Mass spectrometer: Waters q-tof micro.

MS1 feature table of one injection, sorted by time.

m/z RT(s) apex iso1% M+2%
730.576 263 1.0e4 54 -
790.547 263 4.3e3 - -
736.533 263 3.9e3 - -
824.608 263 3.7e3 - -
756.588 263 2.7e3 48 -
813.551 263 1.9e3 - -
842.634 263 1.4e3 - -
882.597 263 1.4e3 - -
338.342 263 1.5e3 - -
798.591 264 6.7e3 - -
913.581 264 3.6e3 - -
837.539 264 2.1e3 - -
536.504 264 8.6e3 38 -
864.642 264 3.9e3 55 -
772.518 264 3.4e3 38 -
911.561 264 3.1e3 61 -
558.484 264 2.5e3 39 -
872.615 264 1.4e3 - -
512.505 264 1.1e4 31 6
728.579 264 2.6e3 73 -
558.490 264 2.4e3 - -
508.283 265 1.1e4 28 7
633.526 265 3.6e3 41 -
783.565 265 2.7e3 - -
390.278 265 2.7e3 - -
385.274 265 8.3e3 26 -
727.575 265 5.3e3 - -
797.521 265 3.7e3 47 -
856.586 265 3.1e3 59 -
743.581 265 8.2e3 62 -
911.566 265 3.0e3 - -
764.537 265 2.0e3 - -
842.624 265 1.6e3 - -
786.473 265 2.8e3 - -
771.591 265 1.6e3 - -
796.521 266 7.6e3 - -
782.562 266 5.2e3 - -
488.482 266 1.6e3 - -
712.515 266 2.7e3 - -
848.631 266 2.4e3 - -
842.570 266 4.6e3 52 -
798.539 266 1.5e3 - -
804.561 266 1.1e4 51 -
814.574 266 8.3e3 41 20
788.599 266 7.8e3 - -
822.537 266 6.3e3 - -
786.489 266 3.0e3 - -
641.553 266 4.7e3 46 -
655.567 266 4.4e3 - -
617.550 266 2.6e3 - -
901.583 266 2.4e3 45 -
784.870 267 9.8e3 - -
785.040 267 2.7e3 - -
874.557 267 2.3e3 - -
915.595 267 1.9e3 - -
842.646 267 1.4e3 - -
823.542 267 3.1e3 54 -
784.740 267 3.0e3 - -
783.576 267 2.2e3 - -
712.530 267 1.9e3 - -
791.555 267 1.4e3 - -
789.554 267 8.5e3 - -
591.536 267 4.4e3 40 -
538.522 267 2.5e3 - -
656.571 267 2.4e3 - -
672.500 268 3.6e3 - -
782.555 268 2.9e3 - -
712.497 268 2.9e3 37 -
550.492 268 2.4e3 - -
849.557 268 1.9e3 49 -
738.537 268 2.7e3 - -
844.612 268 1.6e3 - -
613.551 268 2.2e3 - -
604.537 268 2.0e3 - -
873.585 268 1.8e3 - -
782.584 268 3.3e3 - -
692.507 268 2.9e3 - -
613.562 268 2.5e3 - -
706.541 268 1.6e3 - -
782.566 269 3.8e3 - -
837.545 269 3.0e3 - -
556.530 269 2.7e3 44 -
758.499 269 2.3e3 - -
825.616 269 1.9e3 - -
882.602 269 1.6e3 - -
863.561 269 1.4e3 - -
848.555 269 3.6e3 - -
849.619 269 6.5e3 33 -
764.528 269 7.6e3 - -
736.528 269 2.8e3 62 -
745.607 269 1.5e3 - -
601.520 269 7.6e3 38 -
819.585 269 7.4e3 - -
698.513 269 6.4e3 40 -
747.012 270 4.0e3 - -
812.533 270 2.0e3 53 -
900.573 270 1.6e3 - -
704.559 271 5.6e3 - -
784.513 271 5.0e3 - -
777.569 271 3.6e3 - -
617.550 271 1.8e3 - -
1069.986 271 1.4e3 77 -
546.489 271 7.0e3 - -
728.529 271 1.5e3 - -
731.592 271 1.4e3 - -
782.597 271 1.8e3 - -
862.547 271 1.4e3 - -
788.540 271 1.0e4 49 -
591.537 271 7.6e3 41 -
625.522 271 5.3e3 47 -
756.583 271 3.5e3 - -
842.608 271 3.4e3 - -
730.515 272 3.5e3 47 -
805.599 272 3.1e3 - -
807.612 272 3.0e3 69 -
737.532 272 1.5e3 - -
690.518 272 3.8e3 - -
782.555 272 2.5e3 - -
756.596 272 2.1e3 - -
843.609 272 1.8e3 - -
736.593 272 1.5e3 - -
804.591 272 3.9e3 - -
806.609 272 4.9e3 - -
778.585 272 3.1e3 - -
794.876 272 2.0e3 - -
768.872 273 1.1e4 - -
932.626 273 1.0e4 57 -
769.039 273 3.2e3 - -
858.575 273 3.1e3 - -
1176.378 273 1.8e3 - -
806.560 273 1.1e4 - -
808.538 273 1.5e3 - -
848.624 274 4.2e3 - -
937.584 274 2.8e3 51 22
532.509 274 2.6e3 34 -
938.581 274 1.7e3 36 -
823.605 274 4.4e3 - -
651.536 274 2.1e3 - -
783.562 274 1.7e3 - -
756.536 274 5.8e3 44 -
718.856 274 4.6e3 - -
722.580 274 4.0e3 - -
848.556 274 3.7e3 - -
718.826 274 2.9e3 - -
815.553 274 2.7e3 - -
844.600 274 2.2e3 - -
882.601 274 2.1e3 71 -
765.549 274 1.4e3 - -
540.537 275 9.4e3 32 -
722.591 275 4.1e3 - -
627.533 275 3.8e3 - -
810.902 275 1.4e3 - -
856.585 275 1.2e4 54 -
764.536 275 4.0e3 - -
849.563 275 2.0e3 - -
873.562 275 1.6e3 - -
814.552 275 4.8e3 - -
911.564 275 4.5e3 53 17
690.509 275 2.1e3 42 -
810.868 275 1.7e3 - -
611.529 275 1.4e3 - -
772.517 276 9.9e3 - -
814.615 276 5.4e3 - -
635.544 276 2.4e3 41 -
798.526 276 2.0e3 - -
733.545 276 1.9e3 - -
874.582 276 1.6e3 - -
510.300 276 8.7e3 26 -
806.577 276 8.4e3 - -
387.291 276 6.2e3 30 -
763.545 276 5.8e3 60 -
635.538 276 1.7e3 - -
874.632 276 1.5e3 - -
390.278 277 5.4e3 - -
840.621 277 2.7e3 - -
788.497 277 2.3e3 43 -
770.556 277 7.0e3 - -
818.584 277 8.9e3 46 -
724.816 277 2.1e3 - -
762.473 277 1.9e3 - -
648.490 277 1.6e3 - -
809.598 277 1.4e3 - -
844.591 277 2.1e3 - -
747.510 278 8.2e3 50 -
912.651 278 2.2e3 71 -
875.591 278 1.5e3 - -
716.571 278 4.2e3 - -
678.513 278 2.0e3 - -
627.538 278 3.6e3 46 -
764.526 278 1.9e3 - -
716.537 278 8.4e3 - -
864.651 278 2.0e3 - -
614.517 278 1.4e3 - -
788.597 278 2.2e3 - -
790.572 278 2.1e3 - -
818.597 279 9.0e3 60 -
789.531 279 1.6e3 - -
822.546 279 1.5e3 - -
807.594 279 1.1e4 - -
858.602 279 8.9e3 54 -
886.634 279 4.1e3 57 -
801.615 279 2.8e3 28 -
874.565 279 2.7e3 55 30
849.573 279 2.5e3 - -
533.495 279 2.4e3 - -
697.499 279 1.6e3 - -
764.623 279 4.7e3 40 -
563.505 279 3.3e3 45 -
434.268 279 2.1e3 - -
887.663 279 1.5e3 - -
823.560 279 1.4e3 - -
815.565 279 2.9e3 - -
822.539 279 2.1e3 - -
696.492 280 3.2e3 - -
789.547 280 2.2e3 - -
149.024 280 2.0e3 - -
790.547 280 4.3e3 - -
764.607 280 3.8e3 - -
796.578 280 3.2e3 - -
311.259 280 2.6e3 - -
533.491 280 2.3e3 - -
714.591 280 1.9e3 - -
102.128 280 1.6e3 - -
589.519 280 2.7e3 - -
696.574 280 1.9e3 - -
808.559 281 4.5e3 - -
824.539 281 2.2e3 53 -
783.563 281 8.0e3 - -
722.509 281 2.6e3 - -
802.575 281 2.4e3 70 -
900.580 281 1.9e3 - -
860.640 281 1.5e3 - -
788.547 281 5.4e3 - -
579.535 281 3.8e3 49 -
884.615 281 2.7e3 - -
809.622 281 2.7e3 - -
790.572 281 6.4e3 26 -
816.601 281 2.1e3 - -
775.582 281 1.9e3 - -
716.554 282 7.7e3 - -
779.579 282 6.1e3 - -
838.554 282 4.4e3 - -
839.562 282 3.8e3 - -
888.569 282 2.3e3 - -
721.504 282 2.3e3 - -
849.620 282 1.6e3 - -
874.576 282 1.4e3 - -
842.603 282 3.9e3 39 28
632.571 282 3.4e3 - -
708.512 282 3.2e3 58 -
850.556 282 2.5e3 - -
338.342 282 1.8e3 - -
846.636 282 7.7e3 48 52
774.537 282 6.3e3 54 -
631.566 282 4.7e3 - -
823.610 282 4.4e3 - -
611.541 282 3.1e3 51 -
732.538 282 2.4e3 - -
891.597 282 2.0e3 63 -
791.543 282 1.7e3 - -
817.599 282 1.4e3 - -
840.576 282 8.1e3 49 -
757.594 282 6.9e3 - -
717.556 282 2.8e3 - -
732.574 283 8.4e3 - -
798.533 283 4.6e3 48 -
887.564 283 4.1e3 - -
655.567 283 3.4e3 46 -
560.504 283 3.4e3 40 -
526.519 283 3.3e3 34 -
585.521 283 2.4e3 - -
920.619 283 1.9e3 49 -
586.534 283 1.8e3 - -
915.602 283 1.6e3 - -
891.615 283 1.5e3 - -
809.609 283 7.8e3 - -
882.610 283 7.5e3 44 -
538.521 283 4.9e3 - -
748.525 283 3.7e3 - -
903.598 283 3.6e3 49 -
830.508 283 3.2e3 52 19
797.604 283 2.7e3 - -
585.526 283 2.4e3 - -
850.605 283 1.4e3 - -
643.569 283 6.9e3 50 -
806.606 283 5.8e3 45 -
836.535 283 3.4e3 51 -
920.633 283 1.4e3 - -
780.584 283 9.2e3 42 -
738.548 283 7.6e3 42 -
702.539 283 3.6e3 - -
817.560 284 2.2e3 - -
643.579 284 2.4e3 - -
654.548 284 1.8e3 - -
760.439 284 3.3e3 - -
1162.861 284 1.9e3 40 -
770.558 284 5.2e3 21 -
627.540 284 2.4e3 43 -
780.564 285 2.4e3 - -
733.602 285 2.2e3 - -
760.349 285 1.9e3 - -
762.211 285 2.5e3 - -
779.566 285 2.4e3 - -
739.572 285 2.2e3 - -
762.513 285 2.1e3 - -
760.162 285 1.5e3 - -
858.614 285 1.7e3 - -
839.631 285 4.2e3 - -
767.047 285 1.4e3 - -
738.576 286 8.0e3 - -
760.489 286 6.5e3 31 -
735.076 286 6.0e3 - -
735.221 286 3.9e3 24 -
716.526 286 2.6e3 - -
735.865 286 1.6e3 122 -
730.549 286 4.8e3 - -
771.598 286 2.4e3 - -
814.613 286 1.7e3 - -
704.521 286 1.9e3 - -
802.582 286 1.7e3 - -
631.566 286 5.0e3 - -
765.600 286 4.1e3 - -
759.602 286 1.5e3 - -
760.128 287 1.6e3 - -
1163.406 287 1.7e3 - -
761.842 287 6.1e3 91 -
762.751 287 2.9e3 - -
730.534 287 2.1e3 - -
1159.856 287 1.4e3 87 -
761.330 287 3.0e3 - -
760.372 287 2.6e3 - -
762.697 287 1.7e3 31 -
731.609 287 4.2e3 - -
761.483 287 2.4e3 - -
780.064 287 1.6e3 - -
764.308 287 1.5e3 - -
742.542 288 1.0e4 44 -
738.549 288 9.4e3 - -
765.567 288 4.2e3 - -
760.302 288 3.0e3 - -
765.599 288 3.8e3 - -
680.482 288 4.4e3 47 -
760.346 288 2.3e3 - -
773.612 288 1.7e3 - -
720.579 288 1.4e3 - -
739.550 289 4.8e3 - -
730.562 289 2.0e3 - -
840.574 289 3.4e3 - -
787.515 289 2.1e3 - -
607.390 289 1.7e3 52 -
1162.361 289 1.6e3 - -
787.432 289 2.0e3 100 -
761.696 289 1.5e3 - -
520.878 289 1.1e4 - -
264.270 289 8.8e3 17 -
787.125 289 6.5e3 - -
761.653 289 5.1e3 - -
520.716 289 5.0e3 - -
490.498 289 3.0e3 40 -
1175.370 289 2.8e3 90 -
799.639 289 1.5e3 - -
681.525 289 1.4e3 - -
818.612 289 1.1e4 55 -
777.565 289 8.7e3 - -
760.650 289 6.1e3 - -
800.550 289 2.0e3 34 -
708.521 289 1.9e3 47 -
576.479 290 5.3e3 37 -
787.275 290 4.1e3 - -
724.527 290 1.4e3 - -
824.559 290 1.1e4 44 -
772.529 290 4.1e3 37 -
1175.866 290 4.0e3 51 -
504.504 290 2.8e3 - -
609.521 290 1.5e3 - -
787.868 290 1.5e3 - -
740.555 290 1.5e3 - -
631.567 290 5.2e3 - -
1188.374 290 2.8e3 151 -
844.651 290 2.3e3 - -
596.575 290 1.7e3 - -
719.535 290 1.6e3 - -
708.508 290 1.6e3 55 -
891.599 290 2.4e3 - -
807.586 290 1.4e3 - -
876.576 291 3.0e3 - -
839.569 291 2.2e3 - -
702.542 291 1.8e3 53 -
1189.874 291 1.5e3 - -
779.562 291 1.4e3 - -
805.580 291 1.4e3 57 -
840.578 291 7.3e3 55 -
754.570 291 5.5e3 40 -
564.535 291 3.7e3 42 -
780.564 291 3.7e3 57 -
832.581 291 2.8e3 48 -
850.560 292 4.2e3 60 -
826.560 292 2.4e3 - -
814.546 292 2.2e3 58 -
668.620 292 1.8e3 53 -
